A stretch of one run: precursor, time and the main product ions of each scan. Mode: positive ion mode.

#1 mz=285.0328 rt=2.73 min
92.053 (137) | 108.049 (999) | 109.052 (55) | 130.022 (132) | 156.018 (791)
157.020 (54)

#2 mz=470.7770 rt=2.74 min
120.085 (999) | 129.108 (236) | 156.017 (541) | 171.121 (270) | 181.104 (197)
233.176 (285) | 248.172 (289) | 271.164 (218) | 285.030 (306) | 446.277 (309)

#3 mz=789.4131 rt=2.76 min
156.007 (73) | 175.115 (147) | 229.126 (70) | 285.017 (100) | 300.165 (97)
356.158 (162) | 374.166 (145) | 455.226 (71) | 474.254 (64) | 789.414 (999)

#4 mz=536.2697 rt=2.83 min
104.051 (215) | 120.078 (539) | 206.095 (609) | 233.161 (191) | 248.155 (453)
251.116 (999) | 279.113 (451) | 282.140 (265) | 349.201 (184) | 446.250 (654)

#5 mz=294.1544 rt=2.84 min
133.062 (217) | 137.045 (838) | 169.085 (203) | 170.094 (504) | 171.098 (188)
181.080 (181) | 184.110 (999) | 212.102 (296) | 237.106 (236) | 294.151 (198)

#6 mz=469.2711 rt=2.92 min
139.083 (61) | 166.081 (64) | 181.083 (60) | 229.073 (68) | 238.085 (54)
253.139 (52) | 338.197 (53) | 343.123 (51) | 451.260 (137) | 469.271 (999)

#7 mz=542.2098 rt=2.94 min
130.049 (171) | 145.060 (999) | 146.063 (148) | 177.033 (259) | 234.144 (144)
249.092 (804) | 250.095 (277) | 251.110 (365) | 252.111 (146) | 292.130 (179)

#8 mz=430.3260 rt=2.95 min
129.043 (49) | 139.008 (58) | 195.093 (50) | 199.126 (115) | 212.773 (49)
227.051 (74) | 251.108 (50) | 276.013 (47) | 286.218 (44) | 430.326 (999)

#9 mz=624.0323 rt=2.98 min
393.971 (35) | 455.987 (33) | 475.995 (31) | 477.989 (68) | 540.005 (124)
558.015 (51) | 622.029 (999)

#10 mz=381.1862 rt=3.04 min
156.136 (838) | 157.143 (135) | 183.149 (999) | 184.153 (218) | 199.130 (132)
209.076 (181) | 229.072 (202) | 255.046 (143) | 267.119 (156) | 309.161 (129)

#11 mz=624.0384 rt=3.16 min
393.973 (38) | 455.992 (35) | 475.997 (36) | 477.992 (53) | 540.010 (113)
558.021 (44) | 622.033 (999)

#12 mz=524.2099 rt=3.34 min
145.064 (188) | 218.067 (465) | 236.077 (170) | 246.151 (270) | 249.098 (999)
274.129 (257) | 276.146 (308) | 292.136 (161) | 377.156 (579) | 449.176 (166)

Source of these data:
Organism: Homo sapiens
Acquired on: maXis
Preparation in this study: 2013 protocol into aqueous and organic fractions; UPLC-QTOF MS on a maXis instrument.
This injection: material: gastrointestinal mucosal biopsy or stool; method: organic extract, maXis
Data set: Human dataset
Keywords: Human, Gastrointestinal tract
